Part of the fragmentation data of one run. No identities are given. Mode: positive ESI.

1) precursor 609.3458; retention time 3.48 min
strong (>30%): 307.255 289.249 607.269 325.272 303.087
medium (5-30%): 123.116 165.124 111.083 137.131 271.232 287.231 308.264 191.182 286.046 327.295 343.277 169.123 91.058

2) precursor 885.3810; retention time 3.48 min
strong (>30%): 885.381
medium (5-30%): 185.091 330.142 207.068 261.121 331.159 177.052 149.093 162.051 286.155 157.084 260.111 88.047 153.097 449.160 136.072 584.186 168.113

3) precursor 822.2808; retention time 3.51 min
strong (>30%): 497.145 153.015 195.063
medium (5-30%): 149.057 153.053 154.020 498.148 263.057 179.027 819.213 581.182 643.203 625.213 820.205 139.011 525.136 633.189 237.029

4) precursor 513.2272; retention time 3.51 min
strong (>30%): 513.227
medium (5-30%): 467.217 468.231 145.027 511.206 233.120 149.093 182.070 110.029 337.047 119.078 172.079 175.036 349.202 407.102 351.122 475.247 159.113

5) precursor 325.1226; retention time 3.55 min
strong (>30%): 325.124
medium (5-30%): 315.149 293.149 300.131 202.989 210.121 306.129 233.165 91.050 214.125 303.086 243.070 256.137 308.204 323.183 201.006 257.084 193.141

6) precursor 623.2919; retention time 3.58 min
strong (>30%): 281.173 299.185 282.176
medium (5-30%): 207.136 300.190 325.274 323.257 287.239 307.259 376.667 305.247 208.138 93.066 121.103 171.115
weak (<5%): 289.249 179.140 139.110

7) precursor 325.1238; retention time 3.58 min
strong (>30%): 325.126 315.142
medium (5-30%): 306.133 277.141 264.147 189.050 201.118 261.085 255.087 300.142 123.119 137.095 323.145 265.059 256.037 290.094 177.007 195.031

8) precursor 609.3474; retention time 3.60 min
strong (>30%): 307.263 325.271 289.254 323.256 121.097 361.096
medium (5-30%): 109.100 306.245 151.111 277.245 169.122 305.244 324.260 123.114 177.161 207.062 199.135 287.240

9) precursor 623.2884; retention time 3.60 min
strong (>30%): 281.174 299.181
medium (5-30%): 282.177 207.133 376.665 300.185 305.244 323.254 307.252 147.119 443.240 81.067 171.116 207.064 169.118 93.061 299.715 79.056

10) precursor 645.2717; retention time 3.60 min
strong (>30%): 645.272 303.137 285.125
medium (5-30%): 483.227 643.259 484.229 358.218 178.083 544.270 179.072 253.029 351.240 235.166 285.175 383.151 427.318 641.637 175.113

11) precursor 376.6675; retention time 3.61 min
strong (>30%): 376.667
medium (5-30%): 354.655 355.156 367.659 228.081
weak (<5%): 340.654 166.070 354.691 131.041 241.113 341.659 295.070 347.653 202.128 236.052 239.067 292.135 321.146

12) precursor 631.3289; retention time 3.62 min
strong (>30%): 631.334 629.309 587.328
medium (5-30%): 586.320 377.172 85.032 207.062 363.240 309.127 245.066 323.085 208.080 256.035 613.310 120.061 171.090 176.104 543.310

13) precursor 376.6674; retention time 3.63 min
strong (>30%): 376.666
medium (5-30%): 354.656 355.152 326.666 291.130 374.266 179.060
weak (<5%): 201.137 355.200 332.136 315.137 357.148 250.936 302.134 327.651 259.124 311.070 283.110

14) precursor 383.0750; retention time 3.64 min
strong (>30%): 105.032
medium (5-30%): 117.089 367.278 175.132 171.962 377.215 172.115 138.000 117.070 333.052 340.101 233.178 369.268 241.181 289.170 361.161 133.099 309.145

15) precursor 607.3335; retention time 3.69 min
strong (>30%): 323.259 305.243 127.038 81.069 95.082
medium (5-30%): 289.251 605.255 287.240 139.111 306.246 553.293 229.200 271.135 99.041 307.261 571.294 277.247 151.109

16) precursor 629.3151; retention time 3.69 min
strong (>30%): 629.316 177.055 167.070 123.116 149.059
medium (5-30%): 585.312 323.257 159.118 169.105 149.095 154.129 627.256 290.056 543.285 303.155 145.100 395.187 485.032

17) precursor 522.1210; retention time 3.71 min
strong (>30%): 274.070
medium (5-30%): 275.074 231.049 188.103 173.094 221.192
weak (<5%): 512.305 519.341 498.560 305.246 133.085 89.058 259.037 148.997 274.031 91.051 276.067 188.028

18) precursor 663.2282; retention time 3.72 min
strong (>30%): 149.094
medium (5-30%): 150.098 121.099 353.087 93.069 311.147 361.086 133.070 129.048 573.215
weak (<5%): 79.053 151.100 408.229 207.064 663.225 217.049 131.091 229.071

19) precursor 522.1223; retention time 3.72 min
strong (>30%): 274.070 522.123
medium (5-30%): 275.072 231.049 253.173 178.057 177.051 99.050 432.789 461.674 259.037 166.087 207.116 89.060
weak (<5%): 200.085 207.064 144.077 201.122

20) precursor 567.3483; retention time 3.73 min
strong (>30%): 567.344 327.202 355.200 356.196 224.102 283.255
medium (5-30%): 249.057 328.212 357.206 318.098 540.344 167.079 454.269 303.077 455.261 319.102 385.121 469.404

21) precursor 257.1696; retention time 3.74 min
strong (>30%): 257.173
medium (5-30%): 99.041 158.995 221.153 202.994 221.115 133.104
weak (<5%): 121.096

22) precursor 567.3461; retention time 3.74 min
strong (>30%): 567.354 355.195 318.096 327.201 454.269
medium (5-30%): 303.076 224.101 242.108 127.039 105.018 283.258 167.082 145.045 248.246 249.064 406.995 250.107 257.069

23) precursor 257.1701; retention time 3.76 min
strong (>30%): 257.173
medium (5-30%): 179.029 221.103 210.046 81.069 184.074
weak (<5%): 131.001 226.122 97.029 203.060 200.996 244.819

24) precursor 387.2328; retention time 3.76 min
strong (>30%): 387.234
medium (5-30%): 269.131 207.056 301.068 367.257
weak (<5%): 125.088 98.973 164.039 309.079 368.074 149.091 341.092 257.201 335.095 151.110 222.001 253.186 297.033

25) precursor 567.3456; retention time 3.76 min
strong (>30%): 567.352 355.191
medium (5-30%): 426.266 177.113 189.126 242.115 327.136 327.197 454.275 231.044 185.091 330.063 443.195 550.231 249.063 174.093 201.159 451.303

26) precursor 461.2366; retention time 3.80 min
strong (>30%): 281.174
medium (5-30%): 282.174 207.134 171.115 105.032 443.238 404.680 208.142 277.103 95.085 83.048 229.139
weak (<5%): 403.123 133.085 292.109 375.182 85.063 139.072

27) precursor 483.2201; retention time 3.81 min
strong (>30%): 483.217
medium (5-30%): 188.162 392.660 148.076 293.135 180.077 191.024 235.128 237.177 189.096 384.148 225.056 379.257 311.142 167.142 219.174 221.010 327.059

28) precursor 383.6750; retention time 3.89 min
strong (>30%): 383.675
medium (5-30%): 374.667 368.666
weak (<5%): 369.676 375.169 298.128 370.170 367.251 258.142 360.670 204.090 313.124 327.132 205.040 309.122 99.004 168.047 361.677

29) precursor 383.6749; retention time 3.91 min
strong (>30%): 383.675
medium (5-30%): 374.667 375.171
weak (<5%): 368.670 369.175 369.670 354.667 313.136 304.131 360.670 177.058 352.163 370.177 298.131 349.165 361.178 130.058 308.152

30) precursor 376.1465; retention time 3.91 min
strong (>30%): 376.147 130.062
medium (5-30%): 312.120 362.151 170.058
weak (<5%): 321.663 198.079 367.137 294.087 328.131 131.066 143.013 121.094 223.069 265.082 125.054 134.086 299.152

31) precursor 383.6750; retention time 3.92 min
strong (>30%): 383.675
medium (5-30%): 374.671 375.170 368.665
weak (<5%): 304.132 335.149 179.085 260.112 130.065 81.075 369.710 326.652 318.128 107.048 292.922 197.137 163.042 370.131

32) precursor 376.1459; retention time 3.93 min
strong (>30%): 376.145
medium (5-30%): 130.062 170.059 247.087 284.124
weak (<5%): 241.087 307.128 164.999 341.126 246.097 279.069 334.145 195.063 138.979 292.119 365.161 369.155 221.040

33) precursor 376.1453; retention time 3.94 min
strong (>30%): 376.147
medium (5-30%): 130.062 260.086 328.650 218.069 249.093 312.123 319.106
weak (<5%): 262.082 245.106 109.024 170.028 374.161 241.079 266.084 129.050 209.110 231.070

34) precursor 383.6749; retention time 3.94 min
strong (>30%): 383.677
medium (5-30%): 374.671 360.661 130.068 255.053 321.069 275.201 149.107 352.160 170.059 365.247 108.088 283.084 280.058 321.945 375.149 85.023 254.200

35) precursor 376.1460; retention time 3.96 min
strong (>30%): 376.146
medium (5-30%): 130.065 297.044 161.073 284.124 303.232 205.079 227.033 371.124 241.113 237.142 349.079 158.997 168.077 177.053 312.120 194.980 149.128

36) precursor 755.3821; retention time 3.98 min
strong (>30%): 165.089 489.317 490.328
medium (5-30%): 507.331 166.093 337.239 346.068 444.137 508.331 137.093 443.131 376.155 215.103 367.241 752.286 159.036 443.314
weak (<5%): 205.123

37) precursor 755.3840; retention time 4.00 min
strong (>30%): 165.089 346.068 443.131
medium (5-30%): 489.319 345.058 507.331 444.128 123.116 95.084 490.306 508.334 443.325 347.069 93.067 312.057 199.148 503.840 734.661

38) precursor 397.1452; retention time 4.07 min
strong (>30%): 397.143
medium (5-30%): 325.126 279.134 324.064 248.051 234.111
weak (<5%): 95.084 259.142 197.095 207.065 215.143 395.281 164.007 173.131 355.093 316.159 194.927 330.964

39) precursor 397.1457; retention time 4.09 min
strong (>30%): 397.144 325.122
medium (5-30%): 326.113 177.115 109.097 330.125 121.097 353.662 235.147 299.127 279.144 306.990 361.201 379.119
weak (<5%): 169.165 93.066 162.019 265.983

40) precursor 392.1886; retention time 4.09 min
strong (>30%): 99.043
medium (5-30%): 171.063 342.109 321.031 123.113 281.729 100.043 101.030 177.123 146.992 284.988 329.132 128.044 392.190 101.046 378.159 242.088 305.107

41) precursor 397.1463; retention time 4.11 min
strong (>30%): 397.147
medium (5-30%): 325.121 245.184 395.238 253.153 282.145 385.873 99.042 254.159 248.987 231.028 363.183 137.051 129.061

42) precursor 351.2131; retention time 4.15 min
strong (>30%): 351.211
medium (5-30%): 117.073 222.011 233.032 314.120 81.028 207.059 320.117 329.066
weak (<5%): 273.183 326.083 255.069

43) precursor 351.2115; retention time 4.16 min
strong (>30%): 351.214
medium (5-30%): 204.068 210.069 279.194 263.143 220.122 306.203 335.246 145.049 101.057 235.016 262.962 349.274
weak (<5%): 349.191

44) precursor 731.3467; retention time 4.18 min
strong (>30%): 731.348 729.318
medium (5-30%): 435.173 644.207 558.222 249.030 363.083 278.904 132.057 247.148 556.177 359.154 384.131 435.154 661.792 326.095 380.138 147.117

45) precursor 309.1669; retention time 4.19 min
strong (>30%): 309.167
medium (5-30%): 233.065 171.106 292.197 307.117 177.049 98.969 293.127 140.982 94.065 184.138 235.044 235.079 161.135 119.011 290.211 307.187
weak (<5%): 275.183

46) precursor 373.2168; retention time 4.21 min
strong (>30%): 373.219 325.121
medium (5-30%): 330.143 345.139 244.093 305.029 83.086 312.143 322.132 159.116 321.051 119.087 137.058 331.119 191.073 354.229 153.056 211.068

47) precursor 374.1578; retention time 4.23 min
strong (>30%): 325.121 374.162 211.061 333.119
medium (5-30%): 293.136 244.094 196.032 364.207 367.184 156.030 319.120 149.129 321.060 142.969 318.262 213.783 252.091 253.091

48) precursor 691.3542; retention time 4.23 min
strong (>30%): 269.173
medium (5-30%): 349.237 431.222 275.195 303.153 107.085 512.288 414.223 270.175 403.691 413.212 371.260 452.140 156.070 264.094 325.108 359.031 576.296

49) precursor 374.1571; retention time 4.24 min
strong (>30%): 325.120 374.158 293.129 365.151
medium (5-30%): 211.054 318.114 244.095 252.096 85.028 294.059 171.061 237.084 325.225 249.995 333.122 255.060 363.165 212.111

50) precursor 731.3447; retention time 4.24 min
strong (>30%): 731.348
medium (5-30%): 569.287 252.092 728.360 350.237
weak (<5%): 729.454 487.221 570.277 727.436 93.069 270.188 336.096 245.064 374.659 673.711 369.142 259.075 269.181

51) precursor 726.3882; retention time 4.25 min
strong (>30%): 349.234 275.200 367.245 270.178 413.213
medium (5-30%): 724.397 167.067 269.169 414.218 437.255 569.297 257.160 704.209 368.243 387.228 253.175 476.082 711.296

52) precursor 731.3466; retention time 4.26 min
strong (>30%): 731.344
medium (5-30%): 569.315 277.116 720.783 221.093 207.064 569.248 245.098 550.223 467.145 178.059 257.188 686.787 243.105 527.199 555.389 155.104 159.083

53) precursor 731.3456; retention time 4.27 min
strong (>30%): 731.346
medium (5-30%): 729.341 221.078 569.293
weak (<5%): 633.272 368.252 350.235 119.081 641.314 270.176 207.063 295.141 215.132 227.116 177.059 259.079 418.190 221.188

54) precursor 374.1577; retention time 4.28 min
strong (>30%): 325.117 374.154 211.058
medium (5-30%): 293.130 127.041 335.113 318.113 347.670 237.086 243.083 311.067 325.072 313.190 218.996 228.964 341.092 186.961 208.188

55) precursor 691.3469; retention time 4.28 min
strong (>30%): 269.174
medium (5-30%): 349.233 511.289 270.175 177.125 413.216 173.047 133.100 512.298 150.138 691.350 251.161 367.243 275.214 414.221 431.234 171.109 493.276

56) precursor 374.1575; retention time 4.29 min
strong (>30%): 325.120
medium (5-30%): 374.154 244.093 333.122 293.132 156.036 329.140 305.094 224.079 311.070 120.025 211.052 107.071 313.135 115.037 252.088
weak (<5%): 130.996 140.982

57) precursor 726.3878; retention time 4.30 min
strong (>30%): 269.173 349.230 419.131 177.126 255.155 367.252 221.077 93.068 569.284
medium (5-30%): 207.070 270.174 149.095 257.191 368.245 413.224 381.224 350.238 97.028

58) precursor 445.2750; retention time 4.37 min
strong (>30%): 445.276
medium (5-30%): 443.262 313.123 366.272 287.003 436.155 236.929 392.180 109.020 159.000
weak (<5%): 125.025 425.183 253.015 135.042 301.129 443.137 280.984 327.164

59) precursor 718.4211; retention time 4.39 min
strong (>30%): 453.341 435.339 718.426 679.395
medium (5-30%): 89.058 177.119 457.295 231.050 637.373 680.378 222.087 97.108 317.067 512.675 641.298 355.220 503.290 613.827

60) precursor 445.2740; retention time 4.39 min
strong (>30%): 445.276
medium (5-30%): 425.266 427.141 301.096 310.695 99.044 161.011 174.988 191.039 249.083 370.064 177.051 183.010 389.177 160.995 208.057
weak (<5%): 249.178 353.071

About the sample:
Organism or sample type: Citrus sinensis
MS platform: maXis 4G
Extract: ethanol (100%)
Material: leaf
Project: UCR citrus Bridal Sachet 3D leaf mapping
